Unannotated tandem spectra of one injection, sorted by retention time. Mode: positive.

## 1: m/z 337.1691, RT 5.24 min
{"mz": [337.1686, 335.1548, 281.0705, 280.0925, 253.0590, 241.0675, 228.0365, 225.0429, 217.0356, 213.0085, 205.0592, 203.0225, 199.0038, 195.0685, 189.0077, 186.9863, 185.0110, 183.0007, 181.0537, 170.9980, 165.0291, 151.1512],
 "RelativeIntensity": [100, 25, 10, 12, 10, 9, 13, 31, 9, 11, 9, 13, 17, 9, 26, 10, 20, 9, 13, 32, 9, 12]}

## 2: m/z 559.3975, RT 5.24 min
{"mz": [559.3975, 557.3825, 361.2344, 339.2587, 335.2198, 263.2395],
 "RelativeIntensity": [84, 100, 17, 7, 5, 10]}

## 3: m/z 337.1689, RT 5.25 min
{"mz": [337.1671, 335.1441, 333.1388, 301.2262, 271.1119, 253.0495, 235.1018, 221.0885, 199.0293, 197.0100, 189.0075, 185.0125, 182.9935, 181.0303, 180.9804, 174.9882, 170.9975, 167.0365, 155.0021, 153.0241, 153.0032, 147.0812],
 "RelativeIntensity": [100, 8, 11, 11, 10, 10, 8, 13, 12, 12, 11, 21, 13, 10, 9, 15, 19, 8, 8, 8, 8, 9]}

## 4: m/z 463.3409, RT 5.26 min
{"mz": [463.3404, 461.3255, 447.3487, 431.3580, 429.3346, 413.3370, 411.3285, 403.3574, 401.3383, 387.3218, 303.2325, 293.2478, 275.2019, 259.2445, 233.2294, 223.1722, 211.1353, 209.1155, 184.1045, 183.1005, 175.1479, 133.1010],
 "RelativeIntensity": [100, 24, 11, 12, 15, 15, 12, 13, 19, 14, 24, 22, 39, 13, 25, 10, 10, 20, 13, 54, 9, 9]}

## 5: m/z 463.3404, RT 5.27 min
{"mz": [463.3404, 461.3287, 460.3439, 447.3411, 431.3480, 429.3440, 427.3259, 403.3654, 403.3312, 401.3405, 303.2326, 293.2538, 293.2097, 275.2414, 235.1709, 213.1659, 211.1306, 209.1168, 184.1037, 183.1026, 179.1827, 163.1501],
 "RelativeIntensity": [100, 27, 13, 12, 16, 20, 16, 18, 11, 18, 28, 21, 14, 12, 12, 12, 12, 19, 14, 59, 12, 14]}

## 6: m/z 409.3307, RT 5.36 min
{"mz": [409.3318, 407.2345, 394.3248, 375.3317, 363.3356, 349.3161, 332.3230, 285.2201, 279.0797, 264.2717, 259.2120, 228.2774, 221.2273, 204.1818, 203.0218, 189.9396, 187.1484, 184.9857, 181.1011, 111.1194, 97.1063, 95.0840],
 "RelativeIntensity": [100, 3, 3, 5, 5, 4, 5, 4, 4, 4, 5, 5, 4, 4, 4, 3, 5, 3, 4, 5, 5, 5]}

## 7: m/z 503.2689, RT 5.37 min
{"mz": [503.2684, 501.3911, 501.3489, 501.2561, 487.4132, 485.3992, 467.3702, 465.3714, 455.3980, 407.3148, 347.3110, 331.2725, 299.1255, 299.0924, 283.0993, 282.1134, 281.1060, 279.0929, 199.1478, 189.0115, 173.1352, 170.9978],
 "RelativeIntensity": [83, 99, 40, 16, 18, 25, 19, 24, 16, 19, 20, 17, 17, 18, 25, 19, 100, 26, 15, 24, 16, 15]}

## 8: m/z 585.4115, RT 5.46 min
{"mz": [585.4133, 583.3871, 583.2603, 565.3843, 505.2794, 503.2693, 362.2377, 361.2346, 337.2341, 140.0697],
 "RelativeIntensity": [90, 21, 7, 5, 7, 9, 17, 100, 5, 5]}

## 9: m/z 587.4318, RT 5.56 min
{"mz": [587.4281, 585.4122, 573.4413, 571.4301, 569.4395, 555.4457, 551.3126, 535.4109, 524.1172, 461.2954, 447.3056, 403.2712, 361.2346, 319.2068, 309.2034, 307.1836, 307.1181, 295.2291, 279.2339, 278.2169, 244.8547, 225.1932],
 "RelativeIntensity": [100, 30, 4, 3, 6, 3, 5, 3, 4, 3, 3, 3, 7, 4, 6, 4, 3, 3, 6, 3, 3, 4]}

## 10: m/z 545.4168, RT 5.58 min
{"mz": [545.4172, 543.4010, 543.3195, 542.3932, 529.4273, 527.4135, 511.4122, 507.4292, 507.2953, 506.4255, 505.2816, 367.2946, 341.3268, 300.2641, 299.2670, 281.2512, 279.2348, 263.2388, 245.2335, 237.1878, 181.1236, 163.1531],
 "RelativeIntensity": [100, 69, 5, 15, 15, 7, 4, 7, 10, 20, 11, 4, 5, 5, 10, 11, 4, 4, 5, 6, 5, 5]}

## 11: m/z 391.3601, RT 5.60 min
{"mz": [391.3594, 386.9030, 385.8336, 373.3485, 354.3239, 353.9105, 336.2993, 335.3174, 307.2592, 213.7819, 184.0770, 179.1786, 167.1426, 165.1253, 155.1081, 151.0495, 139.1497, 137.1324, 97.1045, 95.0861, 81.0704],
 "RelativeIntensity": [100, 5, 9, 13, 10, 7, 11, 12, 21, 11, 9, 19, 7, 7, 5, 12, 12, 11, 11, 11, 10]}

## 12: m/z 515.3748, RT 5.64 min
{"mz": [515.3694, 513.3593, 512.5045, 501.3966, 481.3434, 347.2933, 331.3035, 313.2980, 303.2300, 291.1947, 283.2632, 280.2389, 274.1938, 273.1853, 266.1828, 265.1810, 248.1738, 247.1686, 240.1710, 239.1646, 237.1479, 213.1472],
 "RelativeIntensity": [36, 8, 14, 9, 6, 8, 7, 7, 11, 14, 11, 9, 13, 28, 9, 100, 11, 59, 7, 21, 63, 6]}

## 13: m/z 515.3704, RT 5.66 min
{"mz": [513.3557, 501.3926, 481.3413, 347.3079, 331.2913, 313.2898, 303.2258, 300.2419, 291.1951, 274.1843, 273.1826, 266.1828, 265.1770, 248.1772, 247.1679, 239.1634, 238.1569, 237.1461, 234.1245, 155.1430, 139.0809, 96.9439],
 "RelativeIntensity": [35, 21, 11, 9, 11, 11, 14, 11, 14, 29, 82, 15, 90, 10, 100, 19, 16, 93, 11, 11, 9, 10]}

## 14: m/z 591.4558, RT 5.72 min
{"mz": [591.4619, 589.4479, 588.5424, 588.4320, 577.4887, 576.4725, 575.4662, 559.4706, 558.4612, 557.4614, 417.3405, 405.3696, 403.3593, 401.3409, 391.3621, 389.3443, 339.2548, 311.2218, 279.2331, 263.2435, 203.1328, 181.1235],
 "RelativeIntensity": [100, 55, 12, 14, 16, 10, 32, 16, 7, 24, 7, 9, 15, 7, 9, 8, 34, 10, 32, 10, 9, 7]}

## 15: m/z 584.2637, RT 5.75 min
{"mz": [584.2631, 300.1444, 299.1414, 297.1263, 287.1361, 286.1330],
 "RelativeIntensity": [32, 18, 100, 5, 4, 17]}

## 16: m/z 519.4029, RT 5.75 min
{"mz": [519.4039, 517.3869, 505.4251, 503.4077, 377.2714, 321.2451, 304.2368, 303.2325, 295.2156, 293.2091, 265.1839, 247.1682, 240.1669, 239.1650, 238.1551, 237.1492, 219.1373],
 "RelativeIntensity": [100, 60, 6, 7, 5, 15, 5, 25, 4, 13, 4, 5, 16, 94, 8, 25, 6]}

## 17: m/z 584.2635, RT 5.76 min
{"mz": [584.2635, 300.1445, 299.1412, 297.1251, 286.1333],
 "RelativeIntensity": [29, 18, 100, 6, 18]}

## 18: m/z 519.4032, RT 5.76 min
{"mz": [519.4037, 517.3879, 503.4088, 377.2675, 321.2430, 304.2343, 303.2325, 293.2152, 240.1671, 239.1645, 237.1485],
 "RelativeIntensity": [78, 33, 6, 7, 8, 4, 19, 5, 14, 100, 18]}

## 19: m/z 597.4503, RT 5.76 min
{"mz": [597.4495, 595.4349, 594.4769, 578.4868, 577.4869, 561.4849, 560.4727, 559.4761, 436.3506, 435.3519, 405.3735, 391.3623, 319.2231, 318.2180, 299.1427, 280.2350, 279.2358, 277.2176, 263.2424, 203.1286, 139.1138, 97.1032],
 "RelativeIntensity": [100, 37, 5, 5, 17, 3, 4, 14, 3, 5, 5, 8, 4, 3, 4, 3, 6, 3, 2, 3, 3, 2]}

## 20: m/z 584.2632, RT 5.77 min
{"mz": [584.2638, 300.1447, 299.1411, 297.1247, 286.1336],
 "RelativeIntensity": [29, 17, 100, 6, 18]}

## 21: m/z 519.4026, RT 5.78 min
{"mz": [519.4039, 517.3850, 304.2339, 303.2326, 240.1678, 239.1641, 237.1480],
 "RelativeIntensity": [81, 15, 4, 20, 15, 100, 8]}

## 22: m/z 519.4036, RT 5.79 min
{"mz": [519.4033, 517.3851, 304.2350, 303.2322, 240.1679, 239.1640, 237.1491],
 "RelativeIntensity": [98, 9, 5, 18, 12, 100, 4]}

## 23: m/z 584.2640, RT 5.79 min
{"mz": [584.2637, 300.1440, 299.1409, 286.1333],
 "RelativeIntensity": [28, 18, 100, 19]}

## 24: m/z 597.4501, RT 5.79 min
{"mz": [597.4501, 595.4337, 594.4760, 578.4894, 577.4822, 561.4827, 560.4848, 559.4775, 463.3806, 435.3502, 417.3412, 405.3745, 403.3580, 391.3629, 337.1693, 319.2228, 280.2391, 279.2336, 263.2391, 203.1302, 137.1328, 109.1013],
 "RelativeIntensity": [100, 55, 11, 6, 20, 4, 4, 13, 3, 10, 3, 7, 4, 8, 3, 4, 5, 13, 4, 5, 4, 3]}

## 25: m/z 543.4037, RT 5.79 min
{"mz": [543.4051, 541.5376, 541.4879, 541.3902, 540.5297, 527.4016, 325.2173, 322.2482, 321.2405, 319.2294, 311.2942, 283.2643, 273.1853, 271.1718, 262.1465, 261.1469, 247.1694, 246.1567, 245.1531, 198.1026, 167.0645, 147.1209],
 "RelativeIntensity": [100, 3, 3, 21, 6, 4, 4, 3, 10, 15, 3, 2, 2, 3, 6, 33, 4, 3, 27, 3, 3, 2]}

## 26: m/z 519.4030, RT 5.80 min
{"mz": [519.4027, 517.3876, 303.2315, 240.1679, 239.1641, 237.1466],
 "RelativeIntensity": [100, 6, 21, 13, 85, 5]}

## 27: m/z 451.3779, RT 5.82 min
{"mz": [451.3751, 449.3227, 449.2621, 449.1954, 417.3671, 415.3465, 399.7433, 309.2787, 285.1490, 277.2526, 265.2195, 258.1969, 251.1245, 223.0934, 213.1873, 195.1732, 187.0407, 175.1537, 168.0684, 111.1174, 97.1035, 95.0894],
 "RelativeIntensity": [100, 5, 4, 10, 7, 3, 3, 4, 5, 5, 5, 4, 4, 4, 6, 4, 4, 7, 5, 7, 6, 4]}

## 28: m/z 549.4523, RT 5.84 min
{"mz": [547.4265, 547.3406, 546.4189, 532.4385, 531.4324, 529.4300, 516.4380, 515.4351, 496.4452, 495.4311, 433.3396, 415.3605, 407.3206, 389.2999, 375.3270, 309.1369, 277.2057, 235.0344, 217.1969, 212.1591, 123.1194, 81.0729],
 "RelativeIntensity": [100, 14, 56, 20, 17, 33, 20, 20, 11, 10, 11, 12, 12, 10, 17, 10, 11, 11, 10, 11, 15, 12]}

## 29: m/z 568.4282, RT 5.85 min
{"mz": [566.5724, 565.5674, 565.4314, 550.4885, 531.4543, 415.3202, 327.3374, 317.2161, 310.3161, 309.3198, 284.3041, 281.2957, 281.2615, 279.2342, 277.2119, 218.2019, 211.1484, 189.1089, 175.0822, 161.1041, 159.0682, 139.1505],
 "RelativeIntensity": [51, 43, 78, 63, 78, 38, 57, 54, 84, 58, 54, 38, 97, 100, 37, 38, 42, 49, 40, 42, 48, 42]}

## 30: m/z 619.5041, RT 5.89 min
{"mz": [617.4760, 616.4650, 339.2519, 337.2366],
 "RelativeIntensity": [100, 7, 22, 8]}

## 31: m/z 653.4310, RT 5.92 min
{"mz": [653.4225, 651.4191, 620.4487, 619.4263, 557.4645, 525.4213, 394.2232, 393.1913, 392.1971, 391.2003, 375.1849, 374.2045, 373.1955, 371.1710, 353.1701, 335.1786, 304.9287, 299.2566, 282.2562, 198.9996, 185.0229, 179.1478],
 "RelativeIntensity": [44, 17, 6, 9, 5, 5, 5, 26, 5, 100, 9, 5, 21, 23, 6, 5, 5, 7, 5, 5, 5, 5]}

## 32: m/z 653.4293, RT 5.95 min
{"mz": [653.4210, 651.4765, 651.4135, 619.4396, 617.4126, 414.2178, 394.2040, 393.1997, 392.2068, 391.2904, 391.2021, 390.1880, 389.1816, 375.1875, 374.1845, 373.1900, 371.1721, 337.1664, 305.0828, 285.1097, 257.0872, 203.0342],
 "RelativeIntensity": [63, 9, 19, 12, 6, 7, 8, 26, 40, 6, 100, 7, 11, 15, 7, 33, 12, 8, 6, 6, 7, 6]}

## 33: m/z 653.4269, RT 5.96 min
{"mz": [653.4276, 651.4030, 579.8476, 395.1936, 394.1969, 393.1969, 392.2057, 391.1993, 389.1834, 388.2078, 376.1960, 375.1842, 373.1873, 371.1710, 338.3290, 334.2072, 301.0983, 299.2608, 237.2160],
 "RelativeIntensity": [43, 16, 4, 6, 4, 31, 28, 100, 15, 7, 4, 13, 26, 21, 4, 5, 6, 4, 5]}

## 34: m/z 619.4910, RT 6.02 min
{"mz": [619.4925, 617.4742, 616.5784, 616.4623, 540.0116, 341.2084, 340.2552, 339.2516, 337.2360],
 "RelativeIntensity": [100, 32, 2, 5, 4, 2, 3, 17, 7]}

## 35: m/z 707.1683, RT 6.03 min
{"mz": [707.1673, 705.5851, 705.4849, 705.3817, 704.5894, 704.5229, 703.5826, 683.7628, 448.1214, 447.1196, 373.0987, 372.0977, 371.1014, 360.0334, 357.0638, 343.0186, 301.0547, 300.0604, 299.1329, 224.0665, 223.0690, 184.0740],
 "RelativeIntensity": [100, 6, 4, 7, 7, 6, 7, 4, 4, 5, 8, 4, 4, 4, 5, 3, 3, 3, 4, 4, 6, 47]}

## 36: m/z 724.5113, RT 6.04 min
{"mz": [724.5159, 722.4977, 722.3869, 721.5992, 720.9872, 705.5275, 685.4302, 663.4321, 599.4500, 585.5162, 583.5098, 542.4843, 484.2836, 364.2606, 362.2785, 361.2768, 361.2090, 287.2408, 247.1599, 189.0772, 184.0773, 119.0880],
 "RelativeIntensity": [17, 10, 12, 15, 15, 8, 29, 8, 9, 9, 11, 7, 15, 44, 68, 100, 11, 9, 7, 10, 18, 14]}

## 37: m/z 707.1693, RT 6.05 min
{"mz": [707.1678, 705.5805, 704.5704, 704.4733, 703.5608, 663.4507, 607.3893, 447.1199, 446.1175, 432.0934, 431.0889, 374.0988, 372.1074, 371.1078, 359.0367, 357.0766, 355.0719, 334.9270, 297.0814, 223.0704, 185.0765, 184.0745],
 "RelativeIntensity": [100, 8, 4, 3, 3, 4, 3, 8, 3, 3, 5, 4, 6, 5, 3, 4, 6, 3, 5, 4, 3, 20]}

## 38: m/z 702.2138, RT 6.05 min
{"mz": [559.5095, 447.1266, 445.1190, 431.0900, 430.0884, 429.0862, 373.1105, 372.1109, 371.1032, 360.0268, 359.0281, 358.0710, 356.0746, 355.0698, 341.0201, 298.0895, 283.0507, 281.0515, 267.0004, 225.0433, 223.0651, 184.0750],
 "RelativeIntensity": [10, 13, 55, 14, 27, 23, 14, 16, 76, 10, 25, 12, 17, 100, 32, 17, 11, 29, 20, 12, 21, 75]}

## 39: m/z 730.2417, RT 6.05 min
{"mz": [686.4427, 685.4344, 186.0809, 184.0744],
 "RelativeIntensity": [7, 11, 8, 100]}

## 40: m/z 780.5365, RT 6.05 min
{"mz": [185.0786, 184.0752],
 "RelativeIntensity": [6, 100]}

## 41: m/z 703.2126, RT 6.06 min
{"mz": [664.4718, 663.4548, 633.3770, 445.1207, 431.0849, 430.0945, 429.0939, 374.0840, 372.1066, 371.1063, 360.0310, 359.0317, 356.0719, 355.0700, 341.0200, 333.8788, 299.0694, 297.0847, 281.0538, 223.0652, 184.0751, 86.0940],
 "RelativeIntensity": [17, 19, 13, 50, 11, 13, 39, 17, 13, 47, 19, 11, 27, 75, 15, 12, 18, 19, 16, 35, 100, 11]}

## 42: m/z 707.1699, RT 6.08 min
{"mz": [707.1647, 705.5819, 704.5897, 704.4109, 663.4526, 516.2920, 495.2705, 463.4312, 447.1167, 430.1192, 373.1049, 371.1108, 357.0547, 356.0688, 283.0480, 281.0484, 270.9735, 224.0637, 185.0799, 184.0748, 183.8838, 125.0031],
 "RelativeIntensity": [81, 13, 9, 7, 13, 7, 12, 6, 6, 7, 10, 9, 10, 7, 7, 7, 8, 8, 18, 100, 6, 8]}

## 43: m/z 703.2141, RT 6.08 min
{"mz": [701.3986, 664.4530, 663.4534, 643.4417, 615.4890, 559.5242, 559.4673, 429.0885, 415.0468, 373.1058, 371.1053, 361.0221, 356.0684, 355.0677, 341.0276, 299.1086, 291.1577, 281.0533, 207.0312, 185.0789, 184.0751, 95.1324],
 "RelativeIntensity": [10, 9, 14, 8, 7, 8, 8, 22, 7, 8, 21, 10, 13, 30, 10, 8, 8, 16, 13, 9, 100, 7]}

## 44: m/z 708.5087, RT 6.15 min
{"mz": [706.5367, 705.4219, 664.4698, 663.4528, 645.0687, 638.4076, 608.3885, 607.3994, 579.4272, 551.3232, 542.3983, 525.2281, 507.2615, 496.2629, 495.2560, 439.2168, 383.1399, 327.0851, 216.9234, 185.0774, 184.0767, 120.0822],
 "RelativeIntensity": [27, 12, 32, 100, 12, 9, 18, 25, 9, 14, 10, 14, 10, 10, 19, 9, 15, 11, 11, 16, 81, 10]}

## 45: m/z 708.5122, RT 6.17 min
{"mz": [708.5110, 706.5748, 706.5508, 706.1050, 705.4454, 673.3887, 665.4617, 664.4615, 663.4515, 642.4736, 608.3998, 607.4016, 552.3331, 551.3332, 497.2733, 496.2664, 495.2707, 439.2021, 407.3608, 184.0755, 145.8642, 115.1127],
 "RelativeIntensity": [47, 23, 18, 10, 12, 10, 11, 31, 100, 10, 18, 31, 10, 46, 11, 16, 26, 15, 11, 69, 11, 13]}

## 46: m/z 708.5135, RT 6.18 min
{"mz": [708.5157, 706.5318, 706.3959, 665.4548, 664.4496, 663.4602, 643.7741, 609.3948, 608.3896, 607.3887, 552.3245, 551.3339, 541.4329, 536.8017, 496.2678, 495.2614, 439.2079, 383.1471, 307.1176, 184.0753, 115.0758, 98.9585],
 "RelativeIntensity": [70, 59, 12, 26, 50, 76, 12, 16, 38, 58, 30, 50, 12, 12, 34, 50, 41, 18, 14, 100, 13, 13]}

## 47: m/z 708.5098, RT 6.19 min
{"mz": [706.5327, 705.5312, 665.4691, 664.4586, 663.4517, 609.4211, 608.4018, 607.3897, 571.0658, 553.3412, 552.3293, 551.3242, 496.2766, 495.2673, 439.1971, 383.1372, 369.3542, 327.0805, 317.2112, 257.1169, 219.0686, 184.0730],
 "RelativeIntensity": [19, 12, 15, 85, 100, 10, 39, 54, 8, 10, 37, 50, 10, 26, 12, 16, 10, 8, 8, 8, 8, 61]}

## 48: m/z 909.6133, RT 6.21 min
{"mz": [905.4651, 895.0447, 863.2589, 843.1714, 828.5253, 789.5614, 743.4444, 725.3151, 703.4720, 643.4528, 594.9736, 579.2675, 573.4183, 572.3561, 279.2324, 251.1402, 248.1760, 247.1669, 236.0287, 158.9673, 133.9870, 124.0874],
 "RelativeIntensity": [6, 6, 5, 7, 6, 5, 5, 7, 10, 6, 7, 6, 7, 6, 8, 7, 19, 100, 7, 8, 6, 52]}

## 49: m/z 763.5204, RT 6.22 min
{"mz": [761.6092, 761.3519, 760.6301, 760.5774, 759.5804, 643.4175, 599.4670, 597.4484, 319.2214, 317.2036, 207.0905, 185.0753, 184.0744, 102.0718, 101.0718],
 "RelativeIntensity": [10, 4, 6, 10, 17, 4, 6, 12, 5, 7, 4, 12, 100, 4, 59]}

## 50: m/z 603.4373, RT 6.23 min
{"mz": [601.4777, 601.3914, 600.4684, 600.3335, 587.6821, 584.3599, 563.3308, 519.4600, 458.3354, 436.9807, 436.2422, 325.2129, 324.2108, 323.2457, 320.2272, 319.2351, 302.2282, 301.2133, 269.0966, 247.1077, 157.0051, 96.0908],
 "RelativeIntensity": [100, 9, 41, 11, 10, 8, 9, 8, 14, 8, 9, 10, 22, 8, 19, 8, 13, 7, 7, 8, 7, 11]}

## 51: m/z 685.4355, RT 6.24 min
{"mz": [685.4354, 665.4815],
 "RelativeIntensity": [100, 1]}

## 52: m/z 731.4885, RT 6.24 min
{"mz": [729.8610, 729.5905, 728.5574, 728.2819, 689.2756, 688.4455, 687.4424, 686.7347, 686.4357, 685.4357, 674.7742, 587.5576, 567.4507, 369.3549, 346.7959, 341.0469, 274.9360, 185.0800, 184.0757, 183.8589, 174.0129, 173.1352],
 "RelativeIntensity": [4, 9, 4, 5, 4, 14, 95, 5, 38, 5, 6, 4, 5, 4, 5, 4, 5, 6, 100, 4, 4, 5]}

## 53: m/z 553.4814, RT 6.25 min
{"mz": [551.6345, 551.5135, 551.4523, 551.3591, 550.6289, 550.5755, 550.4357, 547.6409, 518.4741, 517.4739, 490.4767, 489.4639, 389.3373, 375.3062, 279.2387, 265.0962, 263.2449, 255.2399, 174.1379, 141.1319, 138.9009, 90.9759],
 "RelativeIntensity": [53, 8, 5, 5, 100, 6, 7, 6, 9, 18, 7, 27, 5, 11, 8, 5, 8, 7, 5, 7, 5, 5]}

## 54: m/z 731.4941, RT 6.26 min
{"mz": [728.5115, 692.4162, 689.4911, 688.4363, 687.4452, 686.4427, 685.4357, 652.3931, 619.5341, 566.1368, 524.4971, 491.1963, 485.2780, 433.0661, 364.2929, 344.2245, 342.7732, 282.8876, 186.0793, 184.0750, 182.9650, 124.9994],
 "RelativeIntensity": [5, 5, 6, 17, 95, 79, 6, 5, 6, 4, 5, 4, 5, 4, 5, 5, 5, 4, 4, 100, 5, 9]}

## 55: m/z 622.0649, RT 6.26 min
{"mz": [620.4987, 620.4218, 619.4880, 619.2998, 618.4716, 601.3898, 542.0073, 540.0023, 539.9531, 475.9870, 447.3557, 435.2188, 351.9609, 343.2218, 342.2125, 341.2113, 341.1669, 340.2574, 339.2496, 290.9332, 285.9532, 267.9392],
 "RelativeIntensity": [25, 8, 100, 8, 14, 8, 9, 21, 11, 10, 8, 8, 11, 13, 17, 57, 10, 16, 25, 10, 12, 10]}

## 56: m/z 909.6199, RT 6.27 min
{"mz": [907.0837, 906.4781, 862.2833, 794.5127, 739.3651, 685.4319, 654.4412, 622.1791, 575.4637, 310.9327, 249.1766, 248.1730, 247.1688, 242.1320, 236.9478, 124.0894, 122.0644],
 "RelativeIntensity": [4, 4, 4, 4, 4, 11, 5, 6, 4, 4, 4, 20, 100, 4, 6, 24, 5]}

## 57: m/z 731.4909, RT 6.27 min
{"mz": [729.6058, 691.9072, 689.4789, 688.4531, 687.7401, 687.4406, 686.4359, 667.4353, 616.9741, 589.3915, 587.5534, 567.9395, 549.4976, 448.2809, 369.3609, 334.9778, 280.1632, 246.2023, 185.0786, 184.0750, 184.0431, 165.0150],
 "RelativeIntensity": [10, 5, 7, 40, 7, 99, 78, 5, 5, 5, 5, 7, 5, 5, 6, 5, 5, 7, 5, 100, 6, 5]}

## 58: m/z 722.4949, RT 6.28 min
{"mz": [686.4370, 685.4373, 664.4633, 663.4561, 607.3943],
 "RelativeIntensity": [24, 100, 5, 12, 4]}

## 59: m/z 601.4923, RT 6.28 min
{"mz": [599.4623, 598.4548, 584.4759, 458.8625, 438.7726, 356.8651, 326.9016, 324.2031, 321.2394, 320.8596, 320.2290, 319.2305, 301.2174, 299.2583, 299.1303, 281.2505, 264.2661, 226.1982, 206.0942, 184.0745, 177.0267, 134.9705],
 "RelativeIntensity": [100, 14, 10, 11, 10, 10, 13, 10, 37, 11, 16, 36, 28, 11, 11, 10, 12, 12, 16, 13, 12, 12]}

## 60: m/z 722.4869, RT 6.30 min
{"mz": [686.4390, 685.4359, 664.4526, 663.4537, 551.3259],
 "RelativeIntensity": [27, 100, 4, 11, 6]}

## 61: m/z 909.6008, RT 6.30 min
{"mz": [906.4953, 905.4771, 868.1707, 766.5726, 744.3481, 712.3719, 685.4273, 674.3748, 621.4026, 579.3379, 462.7861, 356.0821, 286.8551, 283.0239, 254.1079, 247.1674, 246.0941, 239.2461, 205.0977, 184.0770, 124.0875, 124.0665],
 "RelativeIntensity": [6, 8, 6, 6, 6, 7, 13, 6, 6, 8, 6, 7, 7, 7, 6, 100, 6, 6, 6, 6, 28, 7]}

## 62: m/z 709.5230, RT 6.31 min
{"mz": [709.5256, 669.5090, 665.4661, 664.4601, 663.4561, 608.3928, 607.4688, 607.3900, 553.3400, 552.3296, 551.3298, 496.2794, 495.2646, 440.2086, 439.2060, 383.1397, 362.8990, 184.0801],
 "RelativeIntensity": [13, 4, 13, 33, 100, 37, 7, 63, 6, 15, 43, 9, 39, 5, 11, 14, 5, 8]}

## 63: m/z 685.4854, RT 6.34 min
{"mz": [675.8314, 665.4644, 619.4297, 540.6476],
 "RelativeIntensity": [38, 100, 43, 38]}

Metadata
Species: Homo sapiens
MS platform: maXis
Preparation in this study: Blood plasma untargeted LC-MS/MS on a maXis qTOF, positive mode.
Method: LC-MS/MS positive mode maXis
Material: blood plasma
Clinical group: before antibiotics
Time: 005 min after dosing
Treatment: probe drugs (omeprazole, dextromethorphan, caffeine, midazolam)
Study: INN - Drug Metabolism Blood
Keywords: blood, human, mass spectrometry, metabolomics, untargeted, drug metabolism
Accession: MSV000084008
